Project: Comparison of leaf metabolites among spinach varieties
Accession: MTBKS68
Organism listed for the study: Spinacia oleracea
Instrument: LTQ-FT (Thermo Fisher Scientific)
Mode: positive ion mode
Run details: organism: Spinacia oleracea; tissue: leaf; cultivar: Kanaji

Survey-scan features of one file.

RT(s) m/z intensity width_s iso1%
1807 1087.404 1.1e4 27 229
1807 810.951 7.5e3 40 -
1807 324.207 6.9e3 26 -
1810 932.351 3.1e4 55 -
1810 609.264 1.5e4 53 -
1812 932.636 4.6e4 44 -
1812 142.097 3.0e4 38 -
1812 541.280 1.9e4 63 -
1812 933.065 1.4e4 28 -
1814 1162.562 4.6e4 10 -
1814 933.208 9.0e3 23 -
1816 699.155 1.2e4 12 -
1819 683.160 2.4e4 10 -
1819 1103.701 8.2e3 24 -
1824 235.165 9.8e3 62 -
1826 955.453 4.7e4 20 54
1826 972.428 1.7e4 22 -
1826 955.953 1.1e4 18 -
1826 818.409 5.8e3 16 -
1828 517.717 4.6e4 24 48
1828 1039.405 1.2e4 16 -
1830 972.981 1.5e4 20 -
1830 793.383 1.1e4 26 -
1833 972.456 1.5e4 24 -
1833 793.365 1.5e4 22 -
1833 973.429 1.2e4 18 -
1833 188.018 8.0e3 27 -
1835 198.185 1.0e4 114 -
1835 807.942 8.2e3 16 -
1836 236.184 3.4e4 51 -
1836 249.206 1.6e4 48 -
1839 239.212 8.0e3 20 -
1839 380.023 5.1e3 24 -
1839 810.950 4.8e3 15 -
1841 142.097 2.5e4 13 -
1841 1120.726 8.0e3 71 -
1841 280.248 5.6e3 13 -
1843 376.034 4.1e4 26 -
1843 692.821 1.5e4 36 -
1843 381.035 1.2e4 26 -
1843 188.019 7.5e3 22 -
1845 967.367 1.1e4 23 -
1845 967.196 1.1e4 18 -
1845 347.076 7.7e3 15 -
1847 377.033 4.3e3 19 -
1849 377.041 4.5e4 44 18
1849 970.148 2.1e4 50 -
1849 969.295 8.8e3 50 -
1849 1103.698 8.2e3 17 -
1849 359.076 7.7e3 46 -
1852 808.109 2.5e4 11 -
1852 810.879 1.7e4 409 -
1852 969.497 8.4e3 18 -
1852 304.637 4.8e3 33 -
1854 969.948 3.7e4 45 -
1854 969.325 1.7e4 18 -
1854 249.206 1.7e4 26 -
1854 808.087 1.4e4 24 -
1856 808.625 3.8e4 21 -
1856 266.232 3.6e4 15 -
1856 807.623 3.5e4 45 -
1858 142.097 2.6e4 11 -
1858 808.442 1.3e4 15 -
1858 188.019 8.0e3 17 -
1858 541.614 6.9e3 13 -
1861 236.184 3.7e4 21 -
1861 1211.930 1.1e4 24 -
1863 391.284 1.0e4 91 -
1863 969.094 6.8e3 50 -
1863 207.159 6.2e3 43 -
1865 266.232 3.1e4 20 -
1865 692.677 2.0e4 22 -
1865 807.920 1.0e4 39 60
1865 807.608 9.5e3 20 -
1865 807.754 7.4e3 24 101
1865 540.955 5.5e3 19 -
1867 808.791 2.3e4 19 -
1867 1013.769 1.4e4 44 -
1867 1211.430 1.4e4 17 -
1867 280.248 7.6e3 35 -
1869 1013.168 3.8e4 40 -
1869 469.353 3.0e4 147 -
1869 244.191 2.9e4 11 -
1869 968.946 2.8e4 37 -
1869 810.901 1.8e4 33 -
1869 1045.563 1.5e4 57 -
1872 379.038 3.0e4 31 -
1872 609.263 1.9e4 100 -
1872 539.621 1.3e4 53 -
1872 551.350 1.2e4 24 -
1872 267.236 9.2e3 19 -
1872 188.018 7.5e3 41 -
1874 844.642 3.2e4 64 -
1874 359.750 1.3e4 39 -
1874 844.268 7.3e3 35 -
1876 1045.163 3.3e4 24 -
1876 142.097 2.9e4 22 -
1876 810.399 2.2e4 35 -
1876 394.337 7.9e3 46 -
1876 844.438 5.2e3 33 -
